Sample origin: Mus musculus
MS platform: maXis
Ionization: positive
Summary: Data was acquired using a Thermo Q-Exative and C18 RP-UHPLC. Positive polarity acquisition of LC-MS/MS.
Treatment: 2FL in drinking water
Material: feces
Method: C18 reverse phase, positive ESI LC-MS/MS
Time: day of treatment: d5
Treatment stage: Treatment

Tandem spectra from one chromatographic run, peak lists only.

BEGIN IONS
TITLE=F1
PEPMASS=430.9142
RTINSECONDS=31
120.080 35
121.085 16
137.046 18
149.033 36
152.086 16
171.112 19
173.097 20
216.097 15
234.110 24
244.093 15
265.081 100
266.084 23
280.117 19
311.171 17
END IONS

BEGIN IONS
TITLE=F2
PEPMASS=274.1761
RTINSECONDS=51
86.097 27
91.054 18
100.074 33
116.069 17
118.089 32
129.102 95
130.106 20
144.078 16
177.008 18
198.931 33
216.939 31
230.927 27
234.952 100
252.960 19
END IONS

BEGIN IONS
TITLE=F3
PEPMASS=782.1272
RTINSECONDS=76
67.986 7
124.165 8
135.120 7
144.081 100
145.087 18
161.106 19
397.089 8
437.021 7
521.567 8
561.587 10
587.097 8
617.993 8
622.027 18
623.025 13
END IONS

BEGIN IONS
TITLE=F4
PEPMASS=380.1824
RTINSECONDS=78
118.927 17
120.081 100
152.118 14
170.079 15
191.050 15
219.156 14
244.177 15
270.919 14
287.351 15
290.853 14
313.201 25
320.114 19
331.213 17
363.092 19
END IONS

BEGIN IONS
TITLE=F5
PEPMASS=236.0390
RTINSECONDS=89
107.047 16
134.060 19
144.041 22
162.055 100
163.056 20
176.070 14
188.010 12
198.928 12
200.005 19
200.042 15
202.019 19
216.939 19
218.014 21
220.027 23
END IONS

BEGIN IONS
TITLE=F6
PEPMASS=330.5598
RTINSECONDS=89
162.055 100
163.060 14
200.002 15
202.018 24
208.060 18
218.013 13
220.028 17
236.023 17
238.038 10
246.009 21
254.032 16
264.019 33
282.028 36
300.039 13
END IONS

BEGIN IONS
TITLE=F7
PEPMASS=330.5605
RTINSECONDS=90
144.046 16
162.055 100
163.057 19
200.001 13
202.017 23
206.011 12
208.060 19
218.013 20
220.027 19
238.039 17
246.008 27
254.035 12
264.018 42
282.028 43
END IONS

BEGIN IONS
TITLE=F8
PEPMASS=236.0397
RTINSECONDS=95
116.049 18
134.061 22
144.044 49
162.054 100
163.059 13
172.007 10
184.007 12
192.032 15
200.002 13
202.018 21
206.011 21
218.011 16
220.029 17
224.022 13
END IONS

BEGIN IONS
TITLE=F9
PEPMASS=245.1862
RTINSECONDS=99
116.049 10
134.060 12
144.044 22
162.055 100
163.058 8
174.022 11
184.007 9
192.035 9
202.018 18
206.012 11
210.044 8
220.028 14
236.024 10
238.039 17
END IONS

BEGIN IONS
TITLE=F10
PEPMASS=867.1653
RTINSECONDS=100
245.186 4
264.018 5
282.029 6
453.061 100
454.063 25
455.063 5
471.071 26
472.072 6
END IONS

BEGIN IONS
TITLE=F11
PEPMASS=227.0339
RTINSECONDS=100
116.049 23
134.061 23
144.044 36
162.055 100
174.986 12
184.007 13
192.034 12
200.002 16
202.018 23
206.012 21
210.041 19
218.012 11
220.027 26
224.022 15
END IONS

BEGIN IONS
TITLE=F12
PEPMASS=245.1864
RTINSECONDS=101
116.048 16
134.060 18
144.046 24
162.055 100
163.057 13
184.006 9
200.000 11
202.018 22
206.012 18
210.044 9
220.027 20
224.023 12
236.024 15
238.038 17
END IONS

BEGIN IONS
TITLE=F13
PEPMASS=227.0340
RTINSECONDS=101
116.048 28
134.058 28
144.044 44
162.055 100
163.057 14
172.005 11
184.004 12
184.971 11
190.016 13
192.034 11
202.021 14
206.013 12
210.044 13
220.027 29
END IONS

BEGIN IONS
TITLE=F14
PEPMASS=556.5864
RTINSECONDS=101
162.054 100
190.049 24
264.020 31
273.022 65
282.027 47
296.097 17
303.975 15
352.073 17
352.182 18
353.188 15
359.035 18
368.046 20
453.063 19
509.022 40
END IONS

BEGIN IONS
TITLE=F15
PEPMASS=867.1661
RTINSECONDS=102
230.044 3
245.183 9
264.018 5
282.029 13
300.039 3
453.061 100
454.063 24
455.066 7
457.054 4
471.072 31
472.072 12
622.021 5
END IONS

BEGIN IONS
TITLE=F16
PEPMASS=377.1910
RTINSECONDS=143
99.039 20
129.105 27
167.092 20
179.047 20
182.117 26
188.056 19
196.109 27
200.128 100
202.109 23
203.099 22
218.103 34
311.062 21
319.090 28
323.198 30
END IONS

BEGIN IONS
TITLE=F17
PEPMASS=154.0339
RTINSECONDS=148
116.966 3
117.058 11
118.069 8
119.051 4
127.037 4
127.999 3
128.049 100
129.050 5
130.064 6
130.981 3
132.048 4
139.013 3
145.051 7
146.060 51
END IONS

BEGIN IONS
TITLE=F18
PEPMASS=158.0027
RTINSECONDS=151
89.037 8
104.046 8
105.061 6
127.039 8
128.049 100
129.056 12
130.066 13
131.065 9
133.051 9
142.983 7
145.052 14
146.060 40
147.062 8
156.041 7
END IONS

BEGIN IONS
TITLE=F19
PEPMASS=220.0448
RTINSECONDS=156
94.062 9
107.048 18
118.063 15
121.065 19
123.066 14
128.049 35
132.044 16
146.060 100
147.066 11
150.053 9
171.000 9
184.007 22
196.939 12
202.017 75
END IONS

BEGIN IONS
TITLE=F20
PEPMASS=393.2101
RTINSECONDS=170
84.081 9
107.047 9
110.070 8
116.072 11
120.079 17
121.064 9
121.083 8
136.076 11
147.116 13
202.092 8
233.134 8
298.122 8
300.113 8
393.210 100
END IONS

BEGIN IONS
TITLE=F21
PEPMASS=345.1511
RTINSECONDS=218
148.116 20
166.087 25
173.089 22
223.145 38
252.108 19
273.131 100
275.136 20
285.160 21
287.147 21
299.105 18
327.097 19
343.168 26
343.202 22
345.150 77
END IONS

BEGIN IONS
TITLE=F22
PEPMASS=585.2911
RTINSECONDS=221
108.042 6
116.070 6
120.079 12
122.060 11
126.055 5
138.054 16
166.050 100
167.053 9
251.139 8
263.139 7
295.165 25
296.166 6
541.264 9
585.290 30
END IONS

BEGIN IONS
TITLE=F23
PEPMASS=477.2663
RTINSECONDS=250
125.084 5
271.122 5
333.172 7
351.184 10
352.188 6
369.065 7
369.193 5
387.074 4
401.143 4
405.245 81
406.250 13
419.255 6
475.271 4
477.266 100
END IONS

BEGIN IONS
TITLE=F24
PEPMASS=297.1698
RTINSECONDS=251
110.060 31
124.075 28
125.082 20
136.076 53
164.072 45
211.123 51
212.129 32
225.139 23
269.125 46
270.140 22
271.145 30
272.145 22
285.159 100
286.162 20
END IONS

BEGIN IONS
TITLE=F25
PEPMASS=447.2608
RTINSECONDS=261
110.070 5
124.076 5
136.063 8
140.107 5
159.116 5
163.112 7
169.101 5
177.059 6
317.199 7
351.186 4
375.235 100
376.241 31
445.257 8
447.258 87
END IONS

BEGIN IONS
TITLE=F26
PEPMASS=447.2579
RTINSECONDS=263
105.073 3
131.084 3
134.025 3
136.064 4
163.114 3
177.052 6
225.087 3
239.175 3
369.144 3
375.236 100
376.239 26
445.261 7
447.256 75
END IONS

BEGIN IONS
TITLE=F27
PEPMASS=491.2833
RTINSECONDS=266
145.097 4
211.065 4
229.076 4
247.086 4
255.167 6
351.186 15
369.195 7
370.197 4
419.262 100
420.265 19
421.267 5
475.313 4
489.313 5
491.282 100
END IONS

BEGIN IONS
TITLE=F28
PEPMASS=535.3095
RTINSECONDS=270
108.088 4
142.937 10
159.123 4
169.131 4
177.054 4
412.252 4
429.229 5
463.289 56
464.290 15
485.300 3
532.206 4
533.313 4
533.350 12
535.309 100
END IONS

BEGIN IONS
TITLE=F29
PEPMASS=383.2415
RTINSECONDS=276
79.052 20
119.089 14
131.086 23
133.100 15
135.116 18
182.048 64
189.127 17
194.049 27
250.111 51
252.107 15
349.158 15
381.224 100
381.258 45
383.240 85
END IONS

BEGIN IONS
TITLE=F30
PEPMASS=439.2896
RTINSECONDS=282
103.073 45
131.069 67
137.060 37
142.072 24
145.030 52
146.030 30
151.112 25
177.055 100
178.062 27
201.087 28
308.067 31
323.090 39
325.102 46
351.087 42
END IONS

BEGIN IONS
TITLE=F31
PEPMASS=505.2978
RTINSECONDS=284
121.061 3
157.104 3
161.065 3
161.133 4
207.115 4
231.176 3
251.185 3
355.259 6
369.192 4
433.278 74
434.281 16
435.283 4
503.307 5
505.299 100
END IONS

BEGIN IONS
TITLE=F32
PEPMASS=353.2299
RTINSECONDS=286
81.068 11
105.068 11
107.085 11
133.102 12
143.082 11
147.078 10
149.132 16
159.115 24
170.112 13
199.150 16
213.161 10
247.081 11
351.218 11
353.227 100
END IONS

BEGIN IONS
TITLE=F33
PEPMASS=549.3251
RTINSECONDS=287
137.059 5
145.028 3
177.055 8
180.102 3
184.073 9
353.093 3
355.267 6
430.303 3
477.302 63
478.308 15
479.303 3
491.321 5
547.359 22
549.325 100
END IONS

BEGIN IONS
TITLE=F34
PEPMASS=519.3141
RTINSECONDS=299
197.108 3
197.129 3
200.145 3
215.116 4
328.200 5
447.293 78
448.295 22
449.299 3
519.314 100
END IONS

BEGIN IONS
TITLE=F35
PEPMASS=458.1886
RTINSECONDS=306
109.070 4
121.098 3
149.096 5
185.139 3
189.130 4
317.178 46
318.183 10
335.190 100
336.193 14
351.168 4
352.169 3
353.199 67
354.204 10
355.201 4
END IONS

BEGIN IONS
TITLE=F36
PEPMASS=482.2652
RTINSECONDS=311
120.080 6
158.096 13
160.076 6
169.133 9
176.107 24
188.142 15
245.164 8
289.191 15
317.180 35
318.183 8
335.190 100
336.193 22
353.200 45
354.204 13
END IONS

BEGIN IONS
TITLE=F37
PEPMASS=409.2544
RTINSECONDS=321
95.084 20
109.102 11
123.119 12
145.100 13
150.126 11
161.133 19
199.145 15
208.140 11
209.132 14
225.163 17
335.234 14
355.261 21
407.240 23
409.255 100
END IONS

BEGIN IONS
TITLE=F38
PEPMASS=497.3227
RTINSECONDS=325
145.103 12
147.119 13
149.096 21
209.112 15
313.208 13
327.200 13
333.151 18
335.184 12
339.268 12
351.163 15
397.270 12
481.393 12
495.267 12
497.323 100
END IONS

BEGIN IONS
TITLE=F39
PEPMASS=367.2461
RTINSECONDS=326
93.071 7
121.099 5
161.095 6
164.015 5
170.097 6
184.125 7
188.083 5
189.124 5
210.106 5
261.098 6
365.190 6
365.226 11
365.265 5
367.245 100
END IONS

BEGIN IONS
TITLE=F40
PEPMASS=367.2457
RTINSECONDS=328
109.102 9
121.101 12
133.102 8
137.142 7
145.098 8
156.069 8
212.917 6
233.186 8
245.178 6
259.094 8
334.308 9
349.223 6
365.237 7
367.245 100
END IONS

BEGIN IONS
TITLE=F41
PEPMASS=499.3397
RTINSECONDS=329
125.098 3
209.113 6
222.145 3
255.086 3
310.183 3
313.215 5
335.185 6
339.163 3
351.250 6
413.269 5
483.345 3
496.352 3
497.321 14
499.339 100
END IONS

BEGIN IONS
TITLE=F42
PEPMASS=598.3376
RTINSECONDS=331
121.103 5
146.060 14
147.064 4
149.130 4
162.056 100
163.059 13
190.051 45
191.055 6
208.060 56
209.063 6
355.266 9
356.267 4
357.279 5
457.258 5
END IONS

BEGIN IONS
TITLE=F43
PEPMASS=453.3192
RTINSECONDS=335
147.117 15
151.075 14
159.115 14
163.111 22
197.135 15
229.100 18
244.070 18
247.166 14
335.192 15
365.199 20
411.243 18
413.266 22
447.246 15
453.318 100
END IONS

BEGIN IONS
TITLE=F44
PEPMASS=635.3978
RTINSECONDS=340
325.231 2
563.376 35
564.380 8
565.383 2
635.398 100
END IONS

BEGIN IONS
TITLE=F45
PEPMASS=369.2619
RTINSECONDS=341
107.086 11
133.102 10
147.116 12
159.117 11
177.092 8
203.179 9
229.075 16
229.163 8
269.103 11
283.154 9
351.188 10
353.198 12
367.246 14
369.261 100
END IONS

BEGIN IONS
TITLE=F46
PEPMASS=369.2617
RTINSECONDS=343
107.084 52
145.101 45
149.097 31
159.115 38
199.148 43
209.132 34
215.181 38
267.091 42
309.258 38
335.191 30
353.199 52
355.260 29
367.246 31
369.260 100
END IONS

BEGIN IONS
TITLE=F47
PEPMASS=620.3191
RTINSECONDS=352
208.060 3
230.042 100
231.047 14
393.974 4
413.264 22
414.270 8
431.273 5
455.989 4
475.993 3
477.992 6
540.009 18
558.014 6
620.316 65
END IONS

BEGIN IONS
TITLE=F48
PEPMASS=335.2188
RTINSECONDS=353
91.057 11
110.974 11
117.074 16
147.133 12
186.109 11
195.102 12
213.119 11
225.043 11
242.122 12
247.085 17
282.033 11
301.137 11
317.173 14
335.216 100
END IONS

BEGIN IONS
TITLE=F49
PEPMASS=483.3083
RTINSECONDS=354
151.119 8
246.010 10
264.019 8
282.029 9
292.231 8
317.186 16
333.236 9
335.186 19
351.178 9
353.199 12
355.260 12
465.301 8
481.294 11
483.307 100
END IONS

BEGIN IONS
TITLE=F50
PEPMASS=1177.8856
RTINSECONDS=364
339.269 5
357.280 100
358.283 23
359.286 3
375.290 15
376.293 4
785.592 8
786.596 4
END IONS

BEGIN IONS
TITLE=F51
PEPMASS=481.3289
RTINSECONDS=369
147.114 4
149.095 7
184.074 5
191.104 4
306.279 6
313.215 4
341.207 6
357.275 3
397.272 12
398.275 3
414.228 4
435.244 3
437.263 15
481.329 100
END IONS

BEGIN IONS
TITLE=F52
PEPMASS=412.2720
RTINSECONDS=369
93.069 89
107.085 76
109.101 62
119.085 92
131.085 78
133.099 63
135.117 65
145.101 73
149.135 69
187.148 58
201.165 66
254.207 51
357.280 100
397.257 51
END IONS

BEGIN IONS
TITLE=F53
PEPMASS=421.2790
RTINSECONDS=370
107.084 20
116.061 18
121.103 21
133.101 15
149.094 100
150.100 15
159.117 21
189.129 21
201.127 17
203.144 23
319.182 15
374.197 15
387.258 15
411.194 19
END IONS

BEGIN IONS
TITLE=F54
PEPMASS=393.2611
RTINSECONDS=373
105.070 25
131.085 21
133.101 25
161.095 21
161.131 21
170.104 17
175.145 17
181.126 18
207.139 23
215.180 22
272.130 19
351.186 27
357.283 22
393.260 100
END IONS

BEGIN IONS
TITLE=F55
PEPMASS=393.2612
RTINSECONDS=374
119.081 18
149.094 17
155.149 13
159.119 15
161.131 21
169.102 16
202.170 17
226.998 13
247.062 13
263.832 13
277.221 20
373.237 16
381.191 14
393.260 100
END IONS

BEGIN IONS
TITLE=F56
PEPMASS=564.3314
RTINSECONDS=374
146.060 100
147.070 52
162.134 54
174.057 80
184.071 64
192.065 50
209.133 53
221.151 50
355.259 98
429.225 66
527.326 55
527.844 85
561.332 58
562.344 51
END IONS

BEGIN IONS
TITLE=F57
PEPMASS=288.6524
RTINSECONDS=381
104.108 21
163.014 21
166.066 18
170.914 23
184.072 57
188.924 19
196.930 39
201.036 19
214.942 50
237.993 47
249.176 24
252.957 24
256.002 100
274.021 25
END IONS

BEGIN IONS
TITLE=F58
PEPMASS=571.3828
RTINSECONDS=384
151.117 9
168.173 34
169.178 13
184.073 8
202.161 64
203.163 10
204.172 9
229.157 15
250.184 16
295.186 7
313.275 9
315.243 100
316.244 23
343.236 21
END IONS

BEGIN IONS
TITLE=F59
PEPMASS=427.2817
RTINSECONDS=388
95.083 8
104.105 8
105.067 9
109.102 9
123.079 8
159.115 10
171.114 15
173.097 10
184.074 8
211.147 8
227.179 9
412.328 8
425.265 11
427.281 100
END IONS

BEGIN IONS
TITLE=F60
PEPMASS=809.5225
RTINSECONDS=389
231.174 1
273.112 1
331.193 1
333.204 2
335.217 2
419.843 1
481.287 2
497.258 2
540.284 1
727.470 1
737.509 6
738.502 2
807.547 1
809.521 100
END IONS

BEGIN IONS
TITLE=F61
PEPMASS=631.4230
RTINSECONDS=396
230.042 10
317.178 40
318.181 9
319.185 5
333.150 3
335.189 100
336.192 20
337.192 3
353.199 62
354.200 8
427.281 3
595.398 6
END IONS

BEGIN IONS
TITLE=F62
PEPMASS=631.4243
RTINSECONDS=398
162.053 4
230.044 11
291.229 5
317.178 55
317.225 5
318.182 9
335.189 100
336.193 25
337.195 7
353.199 57
354.204 17
427.281 15
487.255 4
629.433 7
END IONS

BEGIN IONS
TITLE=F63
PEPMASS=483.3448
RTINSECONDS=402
86.095 4
104.105 9
125.002 3
155.007 3
184.074 8
240.098 4
313.273 8
314.276 4
315.235 4
427.279 3
480.277 4
480.342 4
481.329 10
483.344 100
END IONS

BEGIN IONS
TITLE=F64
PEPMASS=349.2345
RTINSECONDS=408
81.075 8
121.067 10
146.967 8
187.070 9
193.113 9
195.059 12
199.026 9
199.068 8
209.117 23
283.113 13
291.188 9
335.193 8
337.201 11
349.233 100
END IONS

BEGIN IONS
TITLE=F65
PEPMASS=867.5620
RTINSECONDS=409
145.105 2
151.075 3
229.117 3
295.228 3
340.187 2
362.277 2
427.278 2
500.664 2
544.332 3
569.305 3
575.295 3
721.183 2
795.542 6
867.565 100
END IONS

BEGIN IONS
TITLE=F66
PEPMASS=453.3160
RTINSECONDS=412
115.033 82
133.101 100
135.108 73
145.100 97
159.118 69
197.090 69
269.106 87
317.204 70
332.185 88
335.184 94
339.187 73
343.222 71
351.187 74
436.240 74
END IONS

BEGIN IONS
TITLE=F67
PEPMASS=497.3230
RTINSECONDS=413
91.058 3
100.088 3
147.116 3
161.970 3
184.074 8
232.106 2
232.931 3
255.227 2
261.100 3
262.196 3
335.409 3
404.691 3
495.306 5
497.323 100
END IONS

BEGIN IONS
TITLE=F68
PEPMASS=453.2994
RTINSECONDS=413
121.102 20
135.078 17
137.098 12
142.144 13
187.100 13
209.875 13
263.106 13
305.829 12
317.211 24
337.204 14
355.217 32
369.200 14
415.311 12
453.297 100
END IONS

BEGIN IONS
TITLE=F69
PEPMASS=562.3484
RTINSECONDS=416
117.090 9
131.070 13
131.087 11
149.131 9
299.906 8
313.194 9
335.126 12
428.831 9
526.337 43
526.844 53
527.341 19
559.333 8
560.322 9
562.350 100
END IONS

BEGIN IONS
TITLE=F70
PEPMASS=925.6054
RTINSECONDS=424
116.108 5
263.084 4
301.140 22
302.142 6
427.287 4
446.321 4
491.486 4
492.708 4
605.339 4
644.021 4
664.767 4
922.028 6
923.015 4
925.605 100
END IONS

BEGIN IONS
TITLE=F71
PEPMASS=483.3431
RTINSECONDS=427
95.106 14
107.092 14
109.072 9
109.105 10
116.074 10
123.115 10
246.135 9
247.184 10
308.160 10
341.304 12
362.274 9
389.202 17
481.326 16
483.344 100
END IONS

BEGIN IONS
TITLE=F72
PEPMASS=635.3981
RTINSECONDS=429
103.076 18
165.093 13
277.213 13
295.229 13
313.211 16
319.227 19
331.211 13
353.196 18
599.386 58
599.432 17
599.892 53
600.390 27
600.890 14
635.398 100
END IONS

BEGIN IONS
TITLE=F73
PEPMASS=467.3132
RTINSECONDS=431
97.104 2
101.059 2
131.093 2
149.105 2
317.245 12
318.249 4
321.206 3
339.221 6
357.229 6
394.188 2
403.173 2
464.307 5
465.309 4
467.314 100
END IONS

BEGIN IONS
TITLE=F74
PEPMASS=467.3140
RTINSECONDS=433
131.036 6
149.095 8
167.112 5
263.142 6
309.193 6
313.216 5
317.245 7
318.251 7
362.237 6
424.017 5
429.296 18
464.307 13
465.305 6
467.313 100
END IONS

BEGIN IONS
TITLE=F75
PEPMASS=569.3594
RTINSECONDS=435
83.090 4
87.045 4
109.068 4
135.113 3
228.114 4
265.123 3
301.145 4
474.207 3
513.285 4
533.347 9
540.353 6
540.853 3
567.372 4
569.358 100
END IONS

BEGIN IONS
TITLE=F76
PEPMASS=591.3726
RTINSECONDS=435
121.100 6
123.117 5
151.073 5
276.229 5
291.908 4
292.230 4
321.209 5
339.221 5
346.273 8
422.336 5
437.525 5
562.867 5
589.394 5
591.372 100
END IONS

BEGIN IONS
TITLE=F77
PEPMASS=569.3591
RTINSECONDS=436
119.085 4
197.132 4
291.221 5
301.144 7
338.145 4
342.189 4
353.161 3
448.087 3
513.301 5
532.859 3
540.357 5
540.849 5
541.352 5
569.357 100
END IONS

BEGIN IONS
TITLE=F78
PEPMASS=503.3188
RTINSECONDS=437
90.921 8
131.068 10
155.083 9
199.108 8
209.067 8
230.151 9
300.889 8
305.131 9
441.045 8
443.265 8
467.308 60
467.810 35
468.307 14
503.319 100
END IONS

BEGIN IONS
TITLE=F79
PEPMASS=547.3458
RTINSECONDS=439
149.098 9
184.072 10
202.171 8
293.196 8
343.426 8
345.244 10
361.253 8
448.731 8
459.235 8
511.331 9
518.344 12
527.366 8
544.343 9
547.345 100
END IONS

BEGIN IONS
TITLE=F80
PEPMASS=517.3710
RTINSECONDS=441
93.070 5
95.089 5
117.087 6
150.951 5
154.155 4
224.077 4
237.045 4
238.071 4
239.124 4
244.143 7
497.360 8
503.288 7
515.351 4
517.371 100
END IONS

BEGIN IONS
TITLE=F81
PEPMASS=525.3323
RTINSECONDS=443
175.131 13
184.075 32
198.079 8
229.092 8
299.156 8
301.148 8
303.229 11
481.366 9
482.376 9
483.384 8
496.330 19
496.839 9
522.407 8
525.329 100
END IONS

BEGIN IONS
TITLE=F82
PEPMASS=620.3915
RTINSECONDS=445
131.069 19
289.941 15
351.961 17
353.201 14
393.970 18
413.973 26
455.990 21
457.981 15
475.991 17
477.989 29
540.004 90
558.012 30
584.880 23
620.393 100
END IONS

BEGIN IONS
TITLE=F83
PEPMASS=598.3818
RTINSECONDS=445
108.088 8
119.070 8
162.056 8
233.177 8
234.161 9
538.334 8
559.346 9
562.366 57
562.867 21
563.370 17
563.872 17
595.380 8
596.379 8
598.378 100
END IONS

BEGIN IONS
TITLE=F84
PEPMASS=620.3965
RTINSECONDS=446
297.239 13
321.245 24
329.959 11
331.952 14
371.969 17
393.967 25
413.981 18
455.992 13
475.991 15
477.987 25
540.005 78
541.009 13
558.015 27
620.391 100
END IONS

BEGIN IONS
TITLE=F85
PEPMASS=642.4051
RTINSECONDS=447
115.074 6
117.090 5
133.092 4
157.121 6
343.215 8
363.156 4
365.195 5
545.396 5
606.394 4
613.402 7
613.902 6
639.423 4
640.405 5
642.404 100
END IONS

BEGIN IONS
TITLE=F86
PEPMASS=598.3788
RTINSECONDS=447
117.090 8
119.084 4
123.119 3
173.092 4
282.967 4
301.141 10
311.249 5
361.181 5
562.364 4
562.865 8
569.372 8
569.886 5
595.386 6
598.377 100
END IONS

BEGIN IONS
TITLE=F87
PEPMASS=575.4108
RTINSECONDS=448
123.119 6
137.098 5
140.066 5
188.916 3
239.164 4
301.012 3
319.197 3
322.279 4
496.824 4
498.066 4
540.349 8
573.388 5
573.434 4
575.410 100
END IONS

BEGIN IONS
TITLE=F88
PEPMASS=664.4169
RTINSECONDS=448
148.015 6
209.117 7
252.143 7
270.206 6
283.228 7
319.126 9
355.211 9
357.233 10
393.236 6
403.289 7
626.445 8
643.458 8
662.398 39
664.415 100
END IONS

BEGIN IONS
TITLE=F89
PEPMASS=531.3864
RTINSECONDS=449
110.056 3
131.073 3
137.065 3
185.125 4
230.120 3
252.159 3
305.183 3
387.180 4
464.351 3
471.802 3
496.327 21
496.826 12
497.336 4
531.385 100
END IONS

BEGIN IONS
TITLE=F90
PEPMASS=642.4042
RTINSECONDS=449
91.061 9
147.044 8
323.380 7
329.208 13
333.240 76
335.141 8
371.224 7
381.828 7
460.300 7
461.786 7
606.404 14
613.394 9
613.899 12
642.404 100
END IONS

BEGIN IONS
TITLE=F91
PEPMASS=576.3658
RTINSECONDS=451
93.072 3
101.061 3
103.039 3
115.073 5
317.159 3
318.160 3
321.238 3
333.237 5
375.189 3
433.234 5
540.354 6
547.365 7
547.869 8
576.366 100
END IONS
